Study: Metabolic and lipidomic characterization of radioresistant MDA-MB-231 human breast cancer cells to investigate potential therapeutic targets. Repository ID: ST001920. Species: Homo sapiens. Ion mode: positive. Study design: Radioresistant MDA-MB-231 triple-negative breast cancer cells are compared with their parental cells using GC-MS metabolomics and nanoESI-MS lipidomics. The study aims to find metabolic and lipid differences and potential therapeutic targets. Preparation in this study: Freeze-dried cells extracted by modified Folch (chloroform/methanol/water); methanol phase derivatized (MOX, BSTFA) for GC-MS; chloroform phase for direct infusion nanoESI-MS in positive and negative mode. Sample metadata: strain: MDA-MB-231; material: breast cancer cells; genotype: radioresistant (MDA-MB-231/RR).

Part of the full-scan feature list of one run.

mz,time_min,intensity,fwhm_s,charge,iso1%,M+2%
804.2,0.68,6.2e4,3,-,-,-
1013.5,0.68,5.8e4,2,-,-,-
732.5,0.68,6.5e4,5,-,-,-
1013.3,0.68,6.0e4,8,-,-,-
532.2,0.68,3.7e4,5,-,-,-
760.5,0.68,1.3e5,4,-,-,-
803.9,0.68,8.2e4,16,-,-,-
786.6,0.69,1.2e5,9,-,-,-
1012.3,0.69,1.0e5,11,-,-,-
610.8,0.69,3.8e4,10,-,-,-
818.4,0.69,4.3e4,6,-,-,-
758.4,0.69,3.9e4,5,-,-,-
1009.2,0.69,3.9e4,5,-,-,-
801.9,0.69,6.6e4,10,-,-,-
507.6,0.69,6.5e4,4,-,-,-
1011.9,0.70,1.2e5,2,1,49,-
746.5,0.70,3.9e4,7,-,-,-
760.6,0.70,1.2e5,4,-,-,-
819.1,0.71,5.1e4,8,-,-,-
788.3,0.71,7.9e4,19,-,-,-
800.4,0.71,7.0e4,9,-,-,-
802.6,0.72,9.4e4,5,-,-,-
594.8,0.72,3.7e4,10,-,-,-
1012.7,0.72,8.7e4,2,-,-,-
594.9,0.73,3.7e4,10,1,54,-
1012.3,0.73,9.6e4,2,-,-,-
732.6,0.74,6.5e4,6,-,-,-
507.6,0.74,6.5e4,4,-,-,-
800.2,0.74,4.4e4,7,-,-,-
804.6,0.74,3.9e4,11,-,-,-
610.8,0.74,4.4e4,10,1,46,-
1012.6,0.75,8.4e4,1,-,-,-
788.7,0.75,5.6e4,8,-,-,-
803.9,0.76,6.4e4,4,-,-,-
816.6,0.76,3.8e4,7,-,-,-
820.0,0.76,4.5e4,7,-,-,-
733.5,0.76,3.8e4,4,-,-,-
816.5,0.76,3.8e4,1,-,-,-
816.8,0.76,3.7e4,14,-,-,-
759.9,0.77,4.9e4,2,-,-,-
1011.4,0.77,1.3e5,12,1,76,-
609.0,0.77,4.4e4,4,-,-,-
758.6,0.77,4.3e4,7,1,68,-
801.0,0.77,8.5e4,2,-,-,-
1011.9,0.77,8.2e4,1,-,-,-
760.7,0.77,1.1e5,1,-,-,-
787.0,0.78,1.2e5,13,-,-,-
801.1,0.78,8.6e4,21,-,-,-
788.6,0.78,6.7e4,6,-,-,-
788.9,0.78,6.3e4,3,-,-,-
784.7,0.78,3.6e4,2,-,-,-
761.6,0.78,5.9e4,9,-,-,-
1009.2,0.78,3.9e4,7,-,-,-
818.6,0.79,4.5e4,3,-,-,-
592.9,0.79,3.6e4,6,-,-,-
1011.4,0.79,1.4e5,8,-,-,-
578.9,0.79,3.7e4,6,-,-,-
507.6,0.79,6.6e4,6,-,-,-
720.4,0.80,4.9e4,7,-,-,-
819.7,0.80,3.8e4,4,-,-,-
786.1,0.80,6.3e4,1,-,-,-
819.0,0.80,5.5e4,15,-,-,-
734.5,0.80,3.9e4,7,-,-,-
760.5,0.80,1.1e5,4,1,50,24
506.6,0.81,1.3e5,2,-,-,-
1012.5,0.81,7.9e4,2,-,-,-
758.6,0.81,4.2e4,7,-,-,-
1009.4,0.81,4.0e4,11,-,-,-
1013.0,0.81,5.4e4,5,-,-,-
1012.3,0.81,9.3e4,6,1,43,-
732.5,0.81,5.8e4,5,-,-,-
507.7,0.81,5.2e4,1,1,45,-
801.2,0.82,7.8e4,8,-,-,-
787.1,0.83,1.1e5,7,-,-,-
803.3,0.83,9.8e4,5,1,56,30
818.2,0.83,4.0e4,4,-,-,-
746.5,0.83,3.6e4,6,-,-,-
800.0,0.83,3.6e4,2,-,-,-
594.8,0.83,4.6e4,8,1,57,-
802.9,0.83,9.5e4,15,-,-,-
1013.2,0.83,6.4e4,8,-,-,-
817.0,0.84,3.7e4,10,-,-,-
1011.3,0.84,1.3e5,8,-,-,-
1010.7,0.84,7.5e4,4,-,-,-
815.4,0.84,3.7e4,12,-,-,-
816.8,0.84,4.0e4,4,-,-,-
532.3,0.84,3.6e4,6,1,51,-
786.1,0.84,7.0e4,2,-,-,-
819.0,0.84,5.5e4,10,-,-,-
760.5,0.85,1.3e5,5,1,46,-
819.5,0.85,4.6e4,3,-,-,-
758.5,0.85,4.9e4,5,-,-,-
788.1,0.85,6.7e4,3,-,-,-
508.7,0.86,3.7e4,5,-,-,-
1012.9,0.86,6.8e4,1,-,-,-
1013.3,0.86,6.1e4,5,-,-,-
746.6,0.86,3.7e4,7,-,-,-
1009.3,0.86,3.6e4,10,-,-,-
734.5,0.86,3.7e4,5,-,-,-
1012.3,0.87,9.4e4,3,-,-,-
803.9,0.87,6.4e4,6,-,-,-
761.7,0.87,6.1e4,1,-,-,-
507.6,0.87,5.9e4,5,-,-,-
818.8,0.87,5.6e4,5,-,-,-
592.8,0.87,3.8e4,8,-,-,-
788.8,0.87,5.4e4,3,-,-,-
789.2,0.87,5.2e4,13,-,-,-
786.6,0.88,1.1e5,4,-,-,-
720.4,0.88,4.3e4,5,-,-,-
732.5,0.88,6.2e4,10,-,-,-
785.1,0.88,3.7e4,19,-,-,-
1010.3,0.88,4.5e4,7,-,-,-
800.2,0.89,4.7e4,4,-,-,-
1012.3,0.89,1.1e5,13,-,-,-
746.5,0.89,3.8e4,5,-,-,-
732.7,0.89,4.9e4,1,-,-,-
787.8,0.90,8.5e4,10,-,-,-
1010.6,0.90,6.5e4,2,-,-,-
803.0,0.90,1.1e5,3,-,-,-
760.5,0.90,1.3e5,8,-,-,-
818.5,0.91,4.3e4,6,-,-,-
532.1,0.91,4.3e4,8,-,-,-
720.4,0.91,4.4e4,7,-,-,-
784.9,0.91,4.3e4,3,-,-,-
720.6,0.91,4.0e4,3,-,-,-
1012.5,0.91,9.4e4,1,-,-,-
803.4,0.91,8.5e4,10,-,-,-
758.5,0.91,4.4e4,8,-,-,-
507.6,0.91,5.9e4,3,1,39,-
819.2,0.91,4.6e4,2,-,-,-
801.0,0.92,8.5e4,8,-,-,-
732.7,0.92,4.9e4,1,-,-,-
786.5,0.92,9.6e4,2,-,-,-
759.8,0.92,3.7e4,6,-,-,-
788.0,0.92,6.9e4,3,-,-,-
761.5,0.93,6.4e4,10,-,-,-
1011.5,0.93,1.4e5,3,-,-,-
800.6,0.93,7.4e4,8,-,-,-
1010.4,0.93,6.2e4,3,-,-,-
786.8,0.94,1.2e5,12,-,-,-
1012.7,0.94,7.7e4,3,-,-,-
800.2,0.94,4.1e4,1,-,-,-
762.4,0.94,4.1e4,3,-,-,-
789.0,0.94,4.9e4,5,-,-,-
1011.2,0.95,1.4e5,6,-,-,-
595.1,0.95,3.7e4,5,-,-,-
1010.6,0.95,7.3e4,3,-,-,-
1013.6,0.95,4.7e4,2,-,-,-
762.1,0.95,4.3e4,3,-,-,-
507.6,0.96,5.3e4,2,-,-,-
761.2,0.96,4.6e4,4,-,-,-
1009.4,0.96,4.5e4,11,-,-,-
802.9,0.96,8.8e4,9,-,-,-
801.2,0.96,7.9e4,4,-,-,-
563.2,0.96,3.7e4,8,-,-,-
785.9,0.96,5.4e4,7,-,-,-
800.4,0.97,7.1e4,2,-,-,-
1012.1,0.97,9.4e4,5,1,66,-
609.0,0.97,3.8e4,8,-,-,-
802.8,0.97,7.3e4,1,-,-,-
578.6,0.97,4.5e4,9,-,-,-
817.2,0.97,3.8e4,16,-,-,-
819.6,0.97,4.2e4,5,-,-,-
788.4,0.97,6.4e4,4,1,73,-
786.2,0.98,7.0e4,1,-,-,-
818.6,0.98,4.1e4,4,-,-,-
804.1,0.98,6.1e4,8,-,-,-
800.1,0.98,4.1e4,2,-,-,-
819.1,0.99,5.0e4,6,1,68,-
788.8,0.99,4.5e4,1,-,-,-
760.5,0.99,1.2e5,5,-,-,-
789.3,0.99,3.8e4,6,-,-,-
801.9,0.99,5.9e4,5,-,-,-
507.6,0.99,6.5e4,2,-,-,-
758.5,0.99,4.6e4,1,-,-,-
802.3,1.00,8.0e4,10,-,-,-
788.7,1.00,5.6e4,2,-,-,-
800.2,1.00,4.9e4,1,-,-,-
594.7,1.00,3.9e4,11,-,-,-
762.5,1.00,4.1e4,6,-,-,-
532.2,1.00,3.6e4,4,1,50,-
1012.9,1.01,7.4e4,4,-,-,-
802.1,1.01,5.3e4,2,-,-,-
720.4,1.01,5.2e4,8,1,56,28
732.5,1.01,6.3e4,10,1,57,-
804.1,1.02,5.8e4,10,-,-,-
720.6,1.02,4.2e4,2,-,-,-
746.4,1.02,4.1e4,5,-,-,-
784.7,1.02,4.1e4,11,-,-,-
802.0,1.03,6.7e4,2,-,-,-
802.9,1.03,8.8e4,7,-,-,-
787.1,1.03,1.0e5,1,-,-,-
801.4,1.03,5.8e4,1,-,-,-
760.6,1.03,1.1e5,4,1,65,-
1013.8,1.04,4.6e4,1,-,-,-
787.0,1.04,1.2e5,12,1,61,-
507.6,1.04,6.6e4,4,1,38,-
761.8,1.04,4.6e4,1,-,-,-
1011.7,1.04,1.2e5,5,-,-,-
592.6,1.05,5.1e4,1,-,-,-
786.0,1.05,4.9e4,1,-,-,-
758.6,1.05,4.1e4,16,-,-,-
506.6,1.05,1.7e5,26,-,-,-
800.7,1.06,7.9e4,11,-,-,-
1011.4,1.06,1.4e5,12,-,-,-
787.9,1.06,9.2e4,14,1,49,-
1011.0,1.06,1.0e5,4,-,-,-
800.8,1.07,7.4e4,13,-,-,-
1010.6,1.07,6.8e4,1,-,-,-
801.9,1.07,6.6e4,4,-,-,-
818.5,1.07,4.5e4,2,-,-,-
815.4,1.07,3.8e4,8,-,-,-
786.5,1.07,1.1e5,8,-,-,-
788.8,1.07,5.0e4,2,-,-,-
532.2,1.07,3.8e4,6,-,-,-
803.7,1.08,6.7e4,10,-,-,-
804.3,1.08,5.7e4,6,-,-,-
801.8,1.08,5.3e4,1,-,-,-
800.1,1.08,5.0e4,1,-,-,-
761.1,1.08,4.4e4,2,1,71,-
1012.7,1.09,6.5e4,1,-,-,-
804.6,1.09,4.0e4,3,-,-,-
592.8,1.09,3.7e4,5,-,-,-
818.4,1.10,4.5e4,3,-,-,-
594.7,1.10,4.4e4,11,1,50,-
1012.4,1.10,1.0e5,7,-,-,-
732.6,1.10,6.3e4,3,1,55,-
818.9,1.10,5.9e4,8,-,-,-
758.7,1.10,4.3e4,7,-,-,-
760.6,1.10,1.2e5,4,-,-,-
1012.0,1.11,8.3e4,2,-,-,-
786.0,1.11,6.0e4,9,-,-,-
800.3,1.11,5.0e4,4,-,-,-
1009.5,1.11,4.3e4,6,-,-,-
507.6,1.11,6.4e4,10,-,-,-
761.5,1.11,6.3e4,7,1,52,-
532.2,1.12,3.8e4,7,-,-,-
801.8,1.12,6.9e4,11,-,-,-
784.7,1.12,3.9e4,9,-,-,-
762.1,1.12,4.2e4,5,-,-,-
817.1,1.12,4.3e4,4,-,-,-
594.8,1.12,3.9e4,12,-,-,-
768.5,1.12,3.7e4,11,-,-,-
787.3,1.13,1.1e5,11,-,-,-
1010.9,1.13,9.5e4,1,-,-,-
819.2,1.13,6.1e4,8,-,-,-
1011.9,1.13,1.0e5,6,-,-,-
578.7,1.13,4.3e4,11,-,-,-
592.8,1.13,3.7e4,3,-,-,-
759.6,1.13,3.7e4,10,-,-,-
802.9,1.13,1.0e5,11,-,-,-
1012.2,1.14,9.6e4,7,-,-,-
760.6,1.14,1.1e5,3,-,-,-
803.1,1.14,9.2e4,6,-,-,-
1013.5,1.14,6.3e4,4,-,-,-
818.8,1.14,5.1e4,2,-,-,-
720.3,1.14,4.4e4,5,1,57,-
733.5,1.15,3.7e4,3,-,-,-
787.0,1.15,1.1e5,2,1,68,-
720.3,1.15,4.8e4,5,-,-,-
758.7,1.15,4.4e4,2,1,60,-
563.1,1.15,3.8e4,7,-,-,-
1013.2,1.16,6.6e4,12,-,-,-
732.5,1.16,5.4e4,6,-,-,-
1011.3,1.16,1.5e5,14,-,-,-
818.7,1.16,4.5e4,2,-,-,-
802.3,1.17,6.7e4,2,-,-,-
804.1,1.17,5.3e4,3,1,60,-
1011.0,1.17,1.1e5,2,-,-,-
788.5,1.17,7.1e4,13,-,-,-
819.5,1.17,4.3e4,4,-,-,-
610.9,1.17,3.8e4,7,-,-,-
1010.4,1.17,5.2e4,2,-,-,-
803.1,1.18,8.9e4,7,1,69,-
788.5,1.18,5.8e4,4,-,-,-
592.7,1.18,3.8e4,7,-,-,-
746.5,1.18,3.7e4,4,-,-,-
786.9,1.18,1.2e5,26,-,-,-
758.3,1.19,3.8e4,0,-,-,-
804.1,1.19,5.9e4,8,-,-,-
804.7,1.19,4.2e4,6,-,-,-
1011.6,1.20,1.1e5,1,-,-,-
1011.1,1.20,1.0e5,1,-,-,-
1013.3,1.20,5.7e4,1,-,-,-
818.5,1.20,4.5e4,5,-,-,-
801.2,1.20,7.9e4,12,-,-,-
789.2,1.20,5.2e4,6,-,-,-
1009.5,1.20,4.6e4,2,-,-,-
800.2,1.21,5.3e4,5,-,-,-
801.9,1.21,6.8e4,5,-,-,-
802.1,1.21,8.8e4,10,-,-,-
787.1,1.21,1.1e5,3,1,60,-
758.5,1.21,4.3e4,7,-,-,-
1010.3,1.22,4.7e4,6,-,-,-
1011.6,1.22,1.1e5,1,-,-,-
761.5,1.22,7.0e4,16,-,-,-
785.3,1.22,3.8e4,22,-,-,-
1010.7,1.22,8.5e4,3,-,-,-
819.3,1.22,4.4e4,3,-,-,-
787.1,1.22,1.1e5,7,-,-,-
578.6,1.22,3.6e4,5,-,-,-
762.1,1.23,3.8e4,2,1,48,-
819.1,1.23,5.7e4,13,-,-,-
788.8,1.23,4.3e4,1,-,-,-
1013.1,1.23,4.2e4,2,-,-,-
784.8,1.23,3.8e4,6,-,-,-
802.5,1.24,7.4e4,4,-,-,-
804.3,1.24,5.4e4,7,-,-,-
506.6,1.24,1.5e5,8,-,-,-
732.5,1.24,6.0e4,8,-,-,-
1011.0,1.25,1.0e5,2,-,-,-
1009.3,1.25,3.9e4,9,-,-,-
594.9,1.25,3.8e4,8,-,-,-
761.2,1.25,7.7e4,4,1,43,-
819.3,1.25,5.2e4,3,-,-,-
760.0,1.25,5.3e4,1,-,-,-
1012.3,1.26,1.0e5,18,-,-,-
1009.6,1.26,3.9e4,3,-,-,-
788.4,1.26,6.8e4,5,-,-,-
788.0,1.26,8.0e4,6,-,-,-
760.5,1.27,1.1e5,9,-,-,-
563.2,1.27,3.7e4,10,-,-,-
1012.7,1.27,1.0e5,2,1,47,-
800.5,1.27,6.2e4,3,-,-,-
802.9,1.27,1.0e5,6,-,-,-
1010.7,1.27,8.6e4,1,-,-,-
610.6,1.27,3.6e4,7,-,-,-
1012.4,1.28,9.4e4,5,1,52,-
720.4,1.28,4.8e4,12,1,47,-
608.9,1.28,3.7e4,6,-,-,-
592.8,1.28,3.8e4,11,-,-,-
788.6,1.28,5.1e4,2,-,-,-
800.8,1.28,7.6e4,7,-,-,-
818.9,1.28,5.3e4,6,-,-,-
578.7,1.28,4.5e4,15,-,-,-
1013.3,1.29,5.5e4,6,-,-,-
758.7,1.29,5.0e4,7,-,-,-
788.5,1.29,6.0e4,8,-,-,-
802.7,1.29,9.2e4,7,-,-,-
1013.2,1.29,6.7e4,8,-,-,-
563.2,1.30,3.8e4,4,-,-,-
1011.8,1.30,9.9e4,5,-,-,-
732.6,1.30,4.8e4,1,-,-,-
786.1,1.30,6.6e4,3,-,-,-
594.8,1.30,4.1e4,9,-,-,-
800.5,1.31,5.9e4,0,-,-,-
784.8,1.31,3.9e4,10,-,-,-
760.5,1.31,1.2e5,4,-,-,-
817.0,1.31,3.8e4,9,-,-,-
801.3,1.32,8.1e4,13,-,-,-
761.5,1.32,6.7e4,14,-,-,-
788.0,1.32,7.0e4,3,-,-,-
1013.4,1.32,4.7e4,4,1,51,-
758.6,1.33,4.2e4,3,-,-,-
1011.4,1.33,1.4e5,10,-,-,-
803.9,1.33,5.8e4,4,-,-,-
532.2,1.33,3.7e4,8,-,-,-
804.4,1.34,4.5e4,4,1,35,-
785.1,1.34,4.2e4,23,-,-,-
802.1,1.34,5.3e4,5,-,-,-
787.6,1.34,9.0e4,7,-,-,-
801.7,1.34,5.9e4,7,-,-,-
819.7,1.34,3.6e4,5,-,-,-
1012.3,1.35,9.9e4,4,-,-,-
762.4,1.35,3.9e4,7,-,-,-
563.2,1.36,4.0e4,3,1,50,-
762.2,1.36,3.6e4,6,-,-,-
803.5,1.36,7.4e4,1,-,-,-
760.6,1.37,1.1e5,4,1,48,-
803.1,1.37,1.0e5,14,-,-,-
789.5,1.37,3.8e4,2,-,-,-
819.5,1.37,4.3e4,7,-,-,-
1010.0,1.37,4.1e4,1,-,-,-
506.6,1.37,1.3e5,2,-,-,-
803.2,1.37,9.1e4,3,-,-,-
801.3,1.37,7.4e4,6,-,-,-
1013.1,1.37,6.2e4,11,-,-,-
720.6,1.37,5.1e4,1,1,42,-
563.2,1.37,3.8e4,2,-,-,-
800.7,1.38,7.3e4,6,-,-,-
1013.4,1.38,5.5e4,3,-,-,-
786.8,1.39,1.2e5,14,-,-,-
758.5,1.39,4.4e4,4,-,-,-
800.2,1.39,4.2e4,5,-,-,-
819.0,1.39,5.6e4,19,-,-,-
720.5,1.39,4.6e4,9,-,-,-
1013.7,1.39,4.1e4,2,-,-,-
732.6,1.39,6.2e4,1,-,-,-
608.7,1.39,3.7e4,6,-,-,-
786.3,1.39,8.2e4,3,-,-,-
800.4,1.39,5.1e4,2,-,-,-
507.6,1.40,7.5e4,9,-,-,-
788.4,1.40,6.6e4,9,-,-,-
1012.2,1.40,9.0e4,12,-,-,-
758.7,1.40,4.0e4,10,-,-,-
734.5,1.40,3.7e4,8,-,-,-
506.6,1.40,1.4e5,9,-,-,-
532.2,1.40,3.7e4,4,1,43,-
594.9,1.41,3.9e4,7,-,-,-
759.5,1.41,3.7e4,6,-,-,-
